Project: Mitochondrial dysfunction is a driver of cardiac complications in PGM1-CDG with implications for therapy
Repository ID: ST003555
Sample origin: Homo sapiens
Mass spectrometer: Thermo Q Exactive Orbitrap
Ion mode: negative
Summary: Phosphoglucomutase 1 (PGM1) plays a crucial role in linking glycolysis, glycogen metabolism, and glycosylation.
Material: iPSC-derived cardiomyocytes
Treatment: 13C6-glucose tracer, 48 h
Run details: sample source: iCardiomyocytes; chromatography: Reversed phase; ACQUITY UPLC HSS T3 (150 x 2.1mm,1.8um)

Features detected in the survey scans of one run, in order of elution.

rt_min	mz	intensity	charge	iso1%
30.11	366.264	5.9e5	-	-
30.11	356.235	5.7e5	-	-
30.12	461.152	3.7e6	-	-
30.12	376.270	2.9e6	1	37
30.12	401.130	1.6e6	1	16
30.12	368.280	1.2e6	1	24
30.12	269.187	5.0e5	-	-
30.12	463.148	4.7e5	-	-
30.12	500.371	4.6e5	-	-
30.13	130.944	1.1e7	-	-
30.13	467.349	1.3e6	-	-
30.13	272.231	4.9e5	-	-
30.16	272.223	2.6e6	1	15
30.17	158.119	9.2e6	-	-
30.17	299.233	4.2e6	1	17
30.17	271.227	2.9e6	-	-
30.17	484.376	6.3e5	-	-
30.18	369.275	2.2e6	1	21
30.18	429.297	1.4e6	1	21
30.18	342.264	1.0e6	1	21
30.18	653.301	7.1e5	1	39
30.20	234.186	5.1e5	-	-
30.21	250.343	3.5e6	-	-
30.21	455.328	6.7e5	1	35
30.22	299.258	1.3e6	1	20
30.22	465.406	4.5e5	-	-
30.23	142.124	3.6e6	-	-
30.23	405.287	1.8e6	1	22
30.23	225.186	8.8e5	-	-
30.23	249.336	8.7e5	-	-
30.24	283.239	4.1e6	1	17
30.24	238.343	3.9e6	1	16
30.24	376.262	1.1e6	1	17
30.24	405.311	6.7e5	-	-
30.25	197.155	1.8e6	1	13
30.25	237.336	1.1e6	-	-
30.25	386.290	9.0e5	1	17
30.25	340.285	5.7e5	-	-
30.26	250.343	3.5e6	1	15
30.26	365.280	1.7e6	1	22
30.26	481.328	1.2e6	-	-
30.26	441.370	6.8e5	1	33
30.27	393.311	2.1e6	1	24
30.27	493.328	6.2e5	-	-
30.29	442.292	5.5e5	-	-
30.29	487.354	5.2e5	1	34
30.31	384.254	4.5e5	-	-
30.32	319.227	1.4e6	1	21
30.33	284.223	5.9e6	1	17
30.34	130.944	1.1e7	-	-
30.34	431.312	1.4e6	1	25
30.34	371.291	1.2e6	1	22
30.34	213.186	8.7e5	-	-
30.34	345.194	5.9e5	-	-
30.34	416.301	1.9e6	1	23
30.34	391.273	1.2e6	-	-
30.34	426.370	5.6e5	-	-
30.35	351.253	6.1e5	-	-
30.35	406.296	6.1e5	-	-
30.37	428.349	4.0e6	1	25
30.37	368.328	2.0e6	1	23
30.39	114.092	2.4e6	-	-
30.39	196.171	2.3e6	1	13
30.39	481.401	5.9e5	1	33
30.41	468.381	7.2e5	1	24
30.42	408.359	6.3e5	1	23
30.43	354.264	5.2e6	1	22
30.44	397.307	1.2e6	1	21
30.44	417.333	1.1e6	1	24
30.45	381.275	5.2e5	-	-
30.48	158.119	1.2e7	-	-
30.48	415.317	1.2e7	1	23
30.48	401.302	1.3e6	1	22
30.48	139.076	1.1e6	-	-
30.49	496.412	2.5e6	1	30
30.49	471.380	6.1e5	-	-
30.49	366.312	4.6e5	-	-
30.49	286.238	4.4e5	-	-
30.50	227.213	6.7e6	1	15
30.50	427.318	5.2e6	1	25
30.51	304.228	1.1e6	1	22
30.51	512.407	4.4e5	-	-
30.53	403.273	8.1e5	-	-
30.53	486.391	6.6e5	-	-
30.54	159.122	1.1e6	-	-
30.55	248.202	2.2e6	1	22
30.56	413.374	4.6e6	1	28
30.56	240.233	7.5e5	-	-
30.57	272.223	1.0e6	1	16
30.58	251.201	2.8e6	1	17
30.58	335.270	1.0e6	1	23
30.58	225.197	4.7e5	-	-
30.59	403.296	9.6e5	1	28
30.60	463.317	1.8e6	1	28
30.60	469.365	1.5e6	1	27
30.60	425.338	6.5e5	1	28
30.61	526.459	1.2e6	1	32
30.61	434.302	6.7e5	1	29
30.61	340.285	5.2e5	-	-
30.61	501.355	8.9e5	1	26
30.61	486.428	5.6e5	1	29
30.65	421.307	2.4e6	1	23
30.65	234.976	5.7e5	-	-
30.66	409.343	8.2e5	-	-
30.67	378.337	4.4e6	1	26
30.69	423.359	7.2e5	1	23
30.69	213.186	5.3e5	-	-
30.72	338.269	8.7e5	-	-
30.72	424.343	5.7e5	1	30
30.73	252.358	6.7e6	-	-
30.73	172.098	3.0e6	1	9
30.73	369.275	1.6e6	-	-
30.75	356.299	6.5e5	-	-
30.76	599.320	8.8e5	-	-
30.76	499.339	8.1e5	1	34
30.76	125.097	6.3e5	-	-
30.77	401.338	1.3e6	1	27
30.77	324.254	4.6e5	-	-
30.78	602.330	5.4e5	-	-
30.79	255.380	6.0e5	-	-
30.79	373.306	4.7e5	-	-
30.80	251.352	1.2e7	-	-
30.80	489.277	2.5e6	1	29
30.80	483.380	2.3e6	1	38
30.80	403.317	8.9e5	-	-
30.81	554.454	6.3e5	-	-
30.81	682.768	4.9e5	-	-
30.81	564.475	4.8e5	-	-
30.81	467.453	4.7e5	-	-
30.82	130.944	1.4e7	-	-
30.82	350.358	1.6e6	-	-
30.82	145.014	9.4e5	-	-
30.82	631.703	4.4e5	-	-
30.83	100.934	6.8e6	-	-
30.83	413.496	5.0e6	-	-
30.83	633.716	4.3e6	1	46
30.83	254.359	3.9e6	-	-
30.83	364.373	1.9e6	-	-
30.83	254.387	1.8e6	-	-
30.83	678.737	1.5e6	1	35
30.83	432.384	1.1e6	1	36
30.83	337.377	9.3e5	-	-
30.83	414.314	9.3e5	-	-
30.83	760.666	9.3e5	-	-
30.83	664.721	8.9e5	-	-
30.83	429.397	8.4e5	-	-
30.83	301.379	8.4e5	-	-
30.83	290.347	8.2e5	-	-
30.83	596.696	7.1e5	1	37
30.83	694.695	6.9e5	-	-
30.83	725.725	6.1e5	-	-
30.83	773.678	5.9e5	-	-
30.83	677.730	5.4e5	-	-
30.83	370.278	5.1e5	-	-
30.83	521.591	4.8e5	-	-
30.83	214.082	4.6e5	-	-
30.83	598.675	4.6e5	-	-
30.83	138.020	4.5e5	-	-
30.83	610.675	2.2e6	-	-
30.83	609.669	8.6e5	-	-
30.83	529.719	6.0e5	-	-
30.83	608.659	4.7e5	-	-
30.84	600.661	4.9e6	1	42
30.84	312.379	1.8e6	-	-
30.84	700.731	1.6e6	-	-
30.84	599.655	1.4e6	-	-
30.84	504.718	9.3e5	-	-
30.84	698.295	7.9e5	1	30
30.84	483.538	5.8e5	-	-
30.84	648.726	4.6e5	-	-
30.85	586.646	1.4e7	1	39
30.85	250.346	9.2e6	-	-
30.85	313.385	9.0e6	-	-
30.85	506.731	8.6e6	-	-
30.85	300.376	5.0e6	-	-
30.85	585.640	4.1e6	-	-
30.85	287.368	2.6e6	1	23
30.85	759.663	1.6e6	-	-
30.85	530.725	1.4e6	-	-
30.85	524.300	1.3e6	-	-
30.85	632.709	1.1e6	-	-
30.85	468.380	6.8e5	-	-
30.85	612.690	6.6e5	-	-
30.85	745.647	6.5e5	-	-
30.85	774.681	6.4e5	-	-
30.85	239.059	5.3e5	-	-
30.85	173.937	5.2e5	-	-
30.85	537.586	5.2e5	-	-
30.85	369.240	5.1e5	-	-
30.85	665.725	5.1e5	-	-
30.85	593.648	4.8e5	-	-
30.86	505.725	2.7e6	-	-
30.86	531.731	2.5e6	1	27
30.86	577.654	2.1e6	1	36
30.86	257.378	2.0e6	-	-
30.86	73.030	1.9e6	-	-
30.86	414.500	1.3e6	-	-
30.86	611.678	1.0e6	-	-
30.86	584.633	9.5e5	-	-
30.86	893.648	8.6e5	1	64
30.86	778.706	8.0e5	-	-
30.86	240.233	7.7e5	-	-
30.86	576.647	7.5e5	-	-
30.86	349.351	6.8e5	-	-
30.86	658.684	5.6e5	-	-
30.86	519.380	5.5e5	-	-
30.86	346.238	5.0e5	-	-
30.86	393.269	4.7e5	-	-
30.86	481.523	4.5e5	-	-
30.86	663.737	4.4e5	-	-
30.87	413.374	5.9e6	1	27
30.87	335.367	1.6e6	-	-
30.87	299.369	1.4e6	-	-
30.87	248.333	1.2e6	1	24
30.87	286.362	9.3e5	-	-
30.87	578.532	7.7e5	-	-
30.87	530.370	7.1e5	-	-
30.88	336.373	4.6e6	-	-
30.88	249.340	2.9e6	-	-
30.88	382.295	2.3e6	1	27
30.88	254.412	1.6e6	-	-
30.88	253.820	9.7e5	-	-
30.88	255.558	9.3e5	-	-
30.88	219.143	4.4e5	-	-
30.89	247.327	7.0e5	-	-
30.90	254.924	9.0e5	-	-
30.90	376.321	8.6e5	-	-
30.90	254.323	7.0e5	-	-
30.90	598.648	5.4e5	-	-
30.90	443.304	5.2e5	-	-
30.90	132.943	4.6e5	-	-
30.91	130.944	1.4e7	-	-
30.91	116.921	3.2e6	-	-
30.91	380.280	7.3e5	-	-
30.91	254.393	6.9e5	-	-
30.91	662.706	6.1e5	-	-
30.91	572.436	4.6e5	-	-
30.91	445.320	4.5e5	-	-
30.92	412.490	1.5e6	-	-
30.92	253.193	1.2e6	-	-
30.92	255.556	1.1e6	-	-
30.92	482.580	8.3e5	-	-
30.92	701.734	7.7e5	-	-
30.92	381.259	7.5e5	-	-
30.93	227.201	5.4e6	1	16
30.93	363.367	7.1e5	-	-
30.94	254.381	3.9e6	1	9
30.94	254.384	2.1e6	1	18
30.94	509.765	7.4e5	-	-
30.94	253.377	6.9e5	-	-
30.94	252.365	5.1e5	-	-
30.95	254.265	1.4e6	-	-
30.95	253.374	1.1e6	-	-
30.95	254.399	1.0e6	-	-
30.95	253.376	7.5e5	-	-
30.96	573.622	8.1e5	-	-
30.97	318.243	1.2e7	1	21
30.97	250.346	5.5e6	-	-
30.97	353.268	1.4e6	1	30
30.98	254.378	1.1e7	1	14
30.98	253.372	3.5e6	-	-
30.98	254.382	2.5e6	1	15
30.98	699.725	5.6e5	-	-
30.99	455.421	5.8e5	1	41
31.00	301.217	1.2e6	1	32
31.00	643.675	1.1e6	1	47
31.00	650.518	5.8e5	1	61
31.00	312.254	4.7e5	-	-
31.01	483.344	4.8e5	-	-
31.02	642.668	4.9e5	-	-
31.02	455.349	7.3e5	-	-
31.02	424.273	4.8e5	-	-
31.03	448.318	2.8e6	1	26
31.04	388.296	1.9e6	-	-
31.06	469.401	4.7e5	-	-
31.07	414.286	4.7e5	-	-
31.07	277.217	4.6e5	-	-
31.08	397.307	1.6e6	1	24
31.09	339.301	2.2e6	1	22
31.10	384.173	4.5e5	-	-
31.11	819.515	4.9e5	-	-
31.11	416.311	4.6e5	1	43
31.12	378.337	7.3e6	1	25
31.12	414.314	1.6e6	-	-
31.12	424.343	1.4e6	1	26
31.12	394.343	6.9e5	-	-
31.12	443.349	5.7e5	1	25
31.12	389.299	4.8e5	-	-
31.13	415.317	5.2e6	1	21
31.13	481.401	1.1e6	1	33
31.13	454.365	6.1e5	1	26
31.14	141.017	6.0e6	-	-
31.14	355.295	4.0e6	1	21
31.14	415.354	7.7e5	1	30
31.15	130.944	1.3e7	-	-
31.15	383.174	3.8e6	-	-
31.15	299.258	4.7e5	-	-
31.16	323.153	1.2e6	-	-
31.20	773.679	5.8e5	1	54
31.21	578.491	6.1e5	-	-
31.22	130.944	1.2e7	-	-
31.22	254.249	3.8e6	1	15
31.22	759.663	1.5e6	1	48
31.22	125.097	4.9e5	-	-
31.25	314.270	8.3e5	1	22
31.26	253.217	7.5e6	1	18
31.27	439.318	1.4e6	1	25
31.30	130.944	1.3e7	-	-
31.30	454.354	7.0e5	1	28
31.30	363.277	5.5e5	-	-
31.31	447.344	8.0e5	1	26
31.31	411.323	7.1e5	1	26
31.33	556.386	1.4e6	1	34
31.34	455.385	9.5e6	1	29
31.35	130.944	1.1e7	-	-
31.35	395.364	1.5e6	1	28
31.35	431.341	1.0e6	1	26
31.35	220.207	7.5e5	-	-
31.35	269.260	5.0e5	-	-
31.36	238.218	7.7e5	-	-
31.36	441.370	4.6e5	1	31
31.36	460.318	4.5e5	-	-
31.37	341.280	6.2e5	-	-
31.38	556.434	6.5e5	-	-
31.38	532.389	5.4e5	-	-
31.40	170.119	2.7e6	1	10
31.42	267.244	1.9e6	1	17
31.42	327.301	7.1e5	-	-
31.42	327.232	6.3e5	1	21
31.43	387.322	5.6e6	1	23
31.43	270.399	2.0e6	1	16
31.43	269.393	6.1e5	-	-
31.44	433.320	5.2e5	1	23
31.45	346.286	7.3e5	-	-
31.47	394.352	7.3e5	-	-
31.49	196.171	6.3e5	-	-
31.52	518.370	4.8e5	1	26
31.53	462.333	6.8e6	1	28
31.53	402.312	4.4e6	1	24
31.53	467.349	1.0e6	1	28
31.53	438.289	5.7e5	1	27
31.54	241.217	4.1e6	1	17
31.54	407.328	1.0e6	1	22
31.54	469.438	6.4e5	1	30
31.54	498.355	4.9e5	1	33
31.54	425.338	1.1e6	-	-
31.54	346.285	6.4e5	-	-
31.55	369.275	1.3e6	1	21
31.55	338.289	5.9e5	-	-
31.56	326.269	1.8e6	1	21
31.56	386.291	1.2e6	-	-
31.60	337.285	2.8e6	-	-
31.60	303.232	2.5e6	1	19
31.60	457.365	2.4e6	-	-
31.62	335.270	1.6e6	1	20
31.62	481.401	1.4e6	1	27
31.63	158.119	6.9e6	-	-
31.63	213.078	5.5e6	-	-
31.63	283.239	1.2e6	1	17
31.64	469.365	2.2e6	1	29
31.64	458.368	6.4e5	-	-
31.64	354.312	5.1e5	-	-
31.65	414.333	1.2e6	1	24
31.65	409.343	5.8e5	1	26
31.66	279.233	1.0e7	-	-
31.68	212.072	1.6e6	-	-
31.68	484.376	5.9e5	-	-
31.70	279.232	1.2e7	1	20
31.70	611.508	4.4e5	1	43
31.72	130.944	9.7e6	-	-
31.72	114.092	1.6e6	-	-
31.73	210.150	5.7e6	-	-
31.74	471.380	4.6e5	1	33
31.75	115.921	1.4e7	-	-
31.76	459.380	1.0e6	1	26
31.79	413.290	1.4e6	1	24
31.80	695.311	1.4e7	1	39
31.80	346.286	8.7e5	-	-
31.80	77.260	5.1e5	-	-
31.81	711.306	6.8e5	1	35
31.83	346.285	8.0e5	-	-
31.83	447.344	5.4e5	-	-
31.84	279.244	1.1e6	1	19
31.86	267.233	5.7e5	-	-
31.87	130.944	9.1e6	-	-
31.88	354.264	4.8e5	1	24
31.89	355.296	4.5e6	1	20
31.90	158.119	7.2e6	-	-
31.90	141.017	5.8e6	-	-
31.90	254.371	4.9e6	-	-
31.90	346.286	1.1e6	-	-
31.92	558.420	1.0e6	-	-
31.93	381.348	1.5e6	1	26
31.93	332.270	1.4e6	-	-
31.93	441.370	1.2e6	1	27
31.93	487.375	9.5e5	1	28
31.93	445.320	4.4e5	-	-
31.97	346.285	1.0e6	-	-
31.98	112.002	1.0e6	-	-
32.00	115.921	1.6e7	-	-
